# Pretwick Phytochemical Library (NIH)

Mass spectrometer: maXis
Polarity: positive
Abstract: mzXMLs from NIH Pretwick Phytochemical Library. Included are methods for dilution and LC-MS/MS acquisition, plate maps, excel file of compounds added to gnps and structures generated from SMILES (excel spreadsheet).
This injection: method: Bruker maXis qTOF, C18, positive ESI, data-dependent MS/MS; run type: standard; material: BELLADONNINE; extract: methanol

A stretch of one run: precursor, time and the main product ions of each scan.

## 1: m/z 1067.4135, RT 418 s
strong (>30%): 553.365 554.374
medium (5-30%): 218.105 369.198 537.395 538.399 551.415 553.216 555.371 556.274

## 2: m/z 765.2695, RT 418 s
strong (>30%): 184.879 226.955 252.084 253.011 314.130 341.055 538.390 538.457 622.018 763.511

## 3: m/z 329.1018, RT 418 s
strong (>30%): 116.932 120.927 134.943 156.980 157.020 162.940 180.943 199.053 204.985 249.098

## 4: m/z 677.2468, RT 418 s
strong (>30%): 177.133 206.021 232.904 237.010 239.020 245.009 479.522 537.394 538.368 575.336

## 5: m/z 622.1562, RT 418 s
strong (>30%): 170.931 215.088 242.953 411.128 411.155 537.381 577.342 578.327 579.330 619.417

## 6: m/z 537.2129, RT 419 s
strong (>30%): 101.036 144.960 257.127 369.207 370.214 385.177 402.163 470.861 485.090 520.296

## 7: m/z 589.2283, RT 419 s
strong (>30%): 129.989 270.886 313.235 334.813 359.918 429.357 530.286 558.517 587.254 587.370

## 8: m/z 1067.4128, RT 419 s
strong (>30%): 553.370 554.370
medium (5-30%): 128.950 198.032 537.392 538.393 544.375 551.407 555.359 556.290

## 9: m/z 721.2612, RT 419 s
strong (>30%): 207.076 216.957 374.436 407.167 537.384 683.414 709.183 718.579 719.134 719.492

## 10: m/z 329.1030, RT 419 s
strong (>30%): 132.921 136.932 143.017 166.945 180.948 192.948
medium (5-30%): 146.094 175.903 230.997 256.249

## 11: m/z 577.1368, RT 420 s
strong (>30%): 143.012 161.025 168.938 178.936 186.952 239.153 240.960 242.955 295.322 371.169

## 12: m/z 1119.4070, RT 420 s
strong (>30%): 537.393 538.390
medium (5-30%): 306.843 352.836 472.132 525.868 538.678 539.400 599.359 751.258

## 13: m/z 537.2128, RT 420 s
strong (>30%): 369.203 386.165
medium (5-30%): 134.902 136.086 144.967 234.996 253.014 297.005 385.176 419.224

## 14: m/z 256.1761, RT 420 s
strong (>30%): 102.094 103.097 134.060 140.071 146.915 163.029 172.164 200.885 210.218 246.753

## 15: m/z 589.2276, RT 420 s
strong (>30%): 156.086 308.284 385.172 393.205 435.690 438.374 471.294 542.450 545.072 587.421

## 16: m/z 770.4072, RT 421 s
strong (>30%): 143.016 256.263 329.216
medium (5-30%): 142.945 145.013 161.026 226.949 257.269 355.139 387.947

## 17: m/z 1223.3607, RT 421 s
strong (>30%): 577.333 578.340 579.333 709.378
medium (5-30%): 240.956 409.144 411.146 537.402 539.398 580.340

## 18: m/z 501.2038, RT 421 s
strong (>30%): 226.878 232.060 233.286 305.154 325.182 330.899 352.264 355.998 388.994 499.379

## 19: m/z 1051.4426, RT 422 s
strong (>30%): 537.396 538.399
medium (5-30%): 539.397

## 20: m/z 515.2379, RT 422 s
strong (>30%): 115.021 143.016
medium (5-30%): 105.000 107.004 116.025 133.033 144.020 161.027 163.027 215.188

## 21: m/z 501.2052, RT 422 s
strong (>30%): 305.154 378.933 429.259
medium (5-30%): 203.044 424.497 428.768 452.428 463.176 475.044 499.232

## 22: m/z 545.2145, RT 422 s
strong (>30%): 143.017 157.017 178.928 219.000 220.976 231.003 273.062 276.169 329.105 512.176

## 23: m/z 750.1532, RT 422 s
strong (>30%): 709.381 710.387 711.384 712.374
medium (5-30%): 188.876 221.994 521.215 537.391 693.342 710.452

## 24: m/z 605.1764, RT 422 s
strong (>30%): 537.393
medium (5-30%): 139.074 260.130 314.007 355.841 427.870 525.212 538.400 539.396 603.143

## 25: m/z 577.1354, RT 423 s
strong (>30%): 162.027 170.948 175.036 186.954 222.945 240.956 242.959 409.158 499.424 575.408

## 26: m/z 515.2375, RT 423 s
strong (>30%): 143.016
medium (5-30%): 105.002 115.022 133.032 144.018 145.017 161.026

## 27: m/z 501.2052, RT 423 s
strong (>30%): 110.062 153.097 157.057 164.154 182.065 226.950 270.932 439.776 441.915 454.144

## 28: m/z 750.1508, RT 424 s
strong (>30%): 693.352 709.378 710.382 711.382 712.374
medium (5-30%): 577.333 653.313 694.352 709.457 713.356

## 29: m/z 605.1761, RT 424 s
strong (>30%): 537.395
medium (5-30%): 96.117 223.000 228.051 367.300 403.174 418.983 447.396 538.395 539.398

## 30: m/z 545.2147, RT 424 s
strong (>30%): 162.933 164.938 185.080 225.991 237.041 240.963 249.028 251.049 263.049 405.163
